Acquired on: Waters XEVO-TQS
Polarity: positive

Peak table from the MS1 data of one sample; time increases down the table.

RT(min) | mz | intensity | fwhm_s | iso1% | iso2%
1.97 | 193.948 | 4.3e6 | 25 | - | -
1.97 | 101.908 | 3.6e6 | 8 | - | -
1.97 | 162.329 | 3.5e6 | 6 | - | -
1.97 | 96.404 | 3.4e6 | 10 | - | -
1.97 | 161.305 | 2.9e6 | 14 | - | -
1.99 | 199.708 | 5.5e6 | 107 | - | -
1.99 | 115.925 | 4.7e6 | 13 | - | -
1.99 | 144.472 | 4.3e6 | 58 | - | -
2.01 | 177.242 | 6.5e6 | 13 | - | -
2.01 | 158.489 | 5.7e6 | 163 | - | -
2.01 | 149.976 | 5.2e6 | 54 | - | -
2.01 | 104.084 | 4.2e6 | 9 | - | -
2.01 | 61.009 | 4.2e6 | 34 | - | -
2.01 | 116.117 | 3.5e6 | 8 | - | -
2.01 | 133.847 | 3.4e6 | 20 | - | -
2.01 | 117.845 | 3.4e6 | 20 | - | -
2.01 | 301.220 | 3.2e6 | 6 | - | -
2.02 | 127.766 | 5.3e6 | 57 | - | -
2.04 | 141.399 | 5.2e6 | 9 | - | -
2.04 | 150.040 | 5.0e6 | 19 | - | -
2.04 | 60.369 | 4.3e6 | 36 | - | -
2.04 | 116.053 | 3.9e6 | 16 | - | -
2.04 | 193.820 | 3.9e6 | 31 | - | -
2.04 | 194.012 | 3.8e6 | 6 | - | -
2.06 | 160.537 | 5.1e6 | 162 | - | -
2.06 | 133.911 | 4.5e6 | 18 | - | -
2.06 | 149.272 | 3.9e6 | 23 | - | -
2.06 | 130.134 | 3.8e6 | 25 | - | -
2.06 | 99.668 | 3.1e6 | 8 | - | -
2.07 | 183.515 | 4.4e6 | 32 | - | -
2.07 | 143.576 | 4.3e6 | 9 | - | -
2.07 | 199.388 | 4.3e6 | 8 | - | -
2.07 | 97.620 | 3.9e6 | 15 | - | -
2.07 | 128.086 | 3.4e6 | 7 | - | -
2.07 | 143.255 | 3.0e6 | 6 | - | -
2.09 | 164.313 | 5.6e6 | 25 | - | -
2.09 | 60.753 | 4.3e6 | 17 | - | -
2.09 | 98.324 | 4.0e6 | 28 | - | -
2.09 | 97.492 | 3.6e6 | 12 | - | -
2.09 | 144.024 | 3.4e6 | 10 | - | -
2.09 | 123.542 | 3.1e6 | 14 | - | -
2.11 | 199.644 | 4.6e6 | 94 | - | -
2.11 | 103.956 | 3.4e6 | 12 | - | -
2.11 | 60.625 | 3.4e6 | 6 | - | -
2.11 | 140.631 | 3.4e6 | 12 | - | -
2.11 | 183.387 | 3.2e6 | 9 | - | -
2.12 | 141.527 | 5.8e6 | 181 | - | -
2.12 | 161.561 | 4.8e6 | 29 | - | -
2.12 | 143.896 | 4.0e6 | 18 | - | -
2.12 | 162.329 | 3.6e6 | 13 | - | -
2.12 | 98.196 | 3.2e6 | 7 | - | -
2.14 | 142.871 | 5.0e6 | 46 | - | -
2.14 | 61.137 | 3.2e6 | 11 | - | -
2.16 | 97.684 | 5.2e6 | 89 | - | -
2.16 | 159.257 | 4.0e6 | 14 | - | -
2.16 | 116.373 | 3.8e6 | 14 | - | -
2.16 | 101.844 | 3.5e6 | 14 | - | -
2.17 | 118.101 | 5.3e6 | 172 | - | -
2.17 | 133.527 | 4.5e6 | 8 | - | -
2.17 | 100.052 | 4.4e6 | 19 | - | -
2.19 | 157.337 | 4.4e6 | 50 | - | -
2.19 | 141.399 | 3.8e6 | 12 | - | -
2.19 | 278.754 | 3.7e6 | 12 | - | -
2.19 | 150.168 | 3.6e6 | 17 | - | -
2.19 | 193.691 | 3.2e6 | 9 | - | -
2.21 | 158.297 | 5.2e6 | 54 | - | -
2.21 | 200.156 | 4.2e6 | 34 | - | -
2.21 | 149.720 | 4.1e6 | 25 | - | -
2.21 | 134.167 | 4.0e6 | 19 | - | -
2.22 | 95.380 | 5.1e6 | 35 | - | -
2.22 | 142.935 | 4.8e6 | 64 | - | -
2.22 | 143.127 | 4.4e6 | 17 | - | -
2.22 | 117.525 | 3.6e6 | 7 | - | -
2.22 | 161.369 | 3.5e6 | 16 | - | -
2.22 | 99.924 | 3.2e6 | 15 | - | -
2.24 | 117.653 | 4.4e6 | 28 | - | -
2.24 | 278.690 | 4.1e6 | 41 | - | -
2.24 | 278.626 | 4.1e6 | 9 | - | -
2.24 | 128.278 | 3.4e6 | 6 | - | -
2.24 | 85.011 | 3.3e6 | 6 | - | -
2.24 | 88.083 | 2.8e6 | 8 | - | -
2.26 | 176.538 | 4.8e6 | 117 | - | -
2.26 | 191.003 | 4.1e6 | 11 | - | -
2.26 | 129.750 | 3.7e6 | 16 | - | -
2.26 | 143.191 | 3.6e6 | 10 | - | -
2.26 | 133.655 | 3.6e6 | 8 | - | -
2.26 | 121.366 | 3.3e6 | 9 | - | -
2.26 | 129.686 | 3.3e6 | 13 | - | -
2.27 | 123.798 | 4.7e6 | 14 | - | -
2.27 | 278.818 | 4.2e6 | 12 | - | -
2.27 | 282.851 | 3.8e6 | 9 | - | -
2.27 | 133.719 | 3.7e6 | 7 | - | -
2.27 | 428.270 | 3.4e6 | 11 | - | -
2.27 | 282.659 | 3.4e6 | 10 | - | -
2.27 | 162.265 | 2.9e6 | 9 | - | -
2.29 | 180.378 | 4.8e6 | 52 | - | -
2.29 | 60.753 | 3.3e6 | 10 | - | -
2.31 | 144.536 | 4.6e6 | 10 | - | -
2.31 | 116.117 | 4.4e6 | 21 | - | -
2.31 | 142.999 | 4.4e6 | 66 | - | -
2.31 | 283.171 | 4.1e6 | 12 | - | -
2.31 | 127.702 | 3.7e6 | 12 | - | -
2.31 | 128.150 | 3.6e6 | 18 | - | -
2.31 | 147.736 | 3.5e6 | 16 | - | -
2.32 | 98.196 | 4.5e6 | 16 | - | -
2.32 | 301.092 | 4.1e6 | 7 | - | -
2.32 | 97.492 | 3.5e6 | 10 | - | -
2.32 | 198.812 | 2.9e6 | 16 | - | -
2.32 | 147.928 | 2.5e6 | 8 | - | -
2.34 | 198.940 | 4.7e6 | 9 | - | -
2.34 | 123.606 | 3.9e6 | 47 | - | -
2.34 | 150.104 | 3.8e6 | 42 | - | -
2.34 | 116.053 | 3.5e6 | 9 | - | -
2.34 | 58.449 | 3.3e6 | 9 | - | -
2.34 | 98.260 | 3.1e6 | 5 | - | -
2.34 | 282.595 | 3.1e6 | 9 | - | -
2.36 | 177.178 | 5.4e6 | 10 | - | -
2.36 | 184.283 | 3.8e6 | 17 | - | -
2.36 | 140.887 | 3.8e6 | 8 | - | -
2.36 | 128.086 | 3.7e6 | 13 | - | -
2.36 | 194.012 | 3.4e6 | 24 | - | -
2.36 | 278.946 | 3.2e6 | 6 | - | -
2.36 | 177.306 | 2.9e6 | 5 | - | -
2.36 | 132.119 | 2.7e6 | 6 | - | -
2.37 | 199.964 | 5.1e6 | 104 | - | -
2.37 | 199.516 | 4.9e6 | 74 | - | -
2.37 | 130.070 | 3.7e6 | 13 | - | -
2.37 | 140.759 | 3.5e6 | 15 | - | -
2.37 | 278.498 | 3.1e6 | 8 | - | -
2.39 | 133.847 | 4.9e6 | 31 | - | -
2.39 | 60.881 | 3.4e6 | 17 | - | -
2.41 | 282.979 | 4.5e6 | 12 | - | -
2.41 | 124.118 | 4.4e6 | 45 | - | -
2.41 | 60.561 | 3.4e6 | 8 | - | -
2.42 | 117.461 | 3.3e6 | 18 | - | -
2.44 | 130.006 | 4.7e6 | 31 | - | -
2.44 | 123.798 | 4.7e6 | 48 | - | -
2.44 | 278.882 | 4.4e6 | 22 | - | -
2.44 | 84.883 | 4.2e6 | 7 | - | -
2.44 | 140.823 | 4.0e6 | 19 | - | -
2.44 | 161.305 | 3.8e6 | 24 | - | -
2.44 | 193.884 | 3.7e6 | 20 | - | -
2.44 | 101.908 | 3.4e6 | 5 | - | -
2.44 | 194.140 | 3.1e6 | 13 | - | -
2.44 | 133.527 | 3.0e6 | 9 | - | -
2.47 | 300.836 | 6.4e6 | 93 | - | -
2.47 | 176.730 | 5.3e6 | 174 | - | -
2.47 | 300.772 | 5.0e6 | 13 | - | -
2.47 | 142.871 | 4.5e6 | 17 | - | -
2.47 | 301.156 | 4.4e6 | 6 | - | -
2.47 | 282.851 | 4.3e6 | 16 | - | -
2.47 | 300.644 | 3.8e6 | 10 | - | -
2.47 | 100.052 | 3.6e6 | 11 | - | -
2.47 | 300.516 | 3.4e6 | 19 | - | -
2.49 | 300.580 | 4.5e6 | 31 | - | -
2.49 | 142.231 | 4.0e6 | 56 | - | -
2.49 | 142.487 | 3.7e6 | 18 | - | -
2.49 | 115.797 | 3.4e6 | 10 | - | -
2.51 | 143.960 | 4.6e6 | 20 | - | -
2.51 | 278.754 | 4.6e6 | 30 | - | -
2.51 | 118.165 | 4.4e6 | 58 | - | -
2.51 | 278.562 | 3.1e6 | 13 | - | -
2.51 | 279.010 | 3.0e6 | 13 | - | -
2.52 | 143.768 | 4.4e6 | 48 | - | -
2.52 | 60.817 | 4.2e6 | 19 | - | -
2.52 | 282.787 | 3.8e6 | 14 | - | -
2.52 | 117.845 | 3.7e6 | 14 | - | -
2.52 | 116.053 | 3.6e6 | 11 | - | -
2.54 | 97.748 | 4.7e6 | 104 | - | -
2.54 | 124.182 | 4.3e6 | 23 | - | -
2.54 | 145.240 | 4.2e6 | 11 | - | -
2.54 | 193.307 | 3.8e6 | 6 | - | -
2.54 | 193.820 | 3.6e6 | 22 | - | -
2.54 | 60.753 | 3.4e6 | 6 | - | -
2.54 | 129.942 | 3.4e6 | 10 | - | -
2.54 | 116.373 | 3.2e6 | 11 | - | -
2.56 | 163.289 | 5.6e6 | 186 | - | -
2.56 | 128.214 | 4.2e6 | 33 | - | -
2.56 | 96.404 | 3.9e6 | 6 | - | -
2.56 | 127.638 | 3.6e6 | 22 | - | -
2.56 | 164.313 | 3.3e6 | 10 | - | -
2.56 | 428.206 | 3.0e6 | 9 | - | -
2.56 | 190.939 | 3.0e6 | 13 | - | -
2.57 | 127.830 | 4.7e6 | 28 | - | -
2.57 | 133.911 | 4.1e6 | 23 | - | -
2.57 | 101.972 | 3.6e6 | 22 | - | -
2.57 | 127.894 | 3.5e6 | 29 | - | -
2.59 | 142.743 | 4.3e6 | 58 | - | -
2.59 | 115.861 | 4.2e6 | 43 | - | -
2.59 | 149.784 | 3.9e6 | 57 | - | -
2.59 | 60.689 | 3.6e6 | 11 | - | -
2.59 | 148.056 | 3.6e6 | 10 | - | -
2.59 | 95.380 | 3.5e6 | 8 | - | -
2.59 | 103.892 | 3.3e6 | 7 | - | -
2.59 | 301.156 | 3.2e6 | 16 | - | -
2.59 | 103.956 | 2.7e6 | 7 | - | -
2.61 | 123.926 | 4.6e6 | 93 | - | -
2.61 | 143.703 | 4.4e6 | 20 | - | -
2.61 | 61.137 | 3.5e6 | 7 | - | -
2.61 | 148.120 | 3.3e6 | 9 | - | -
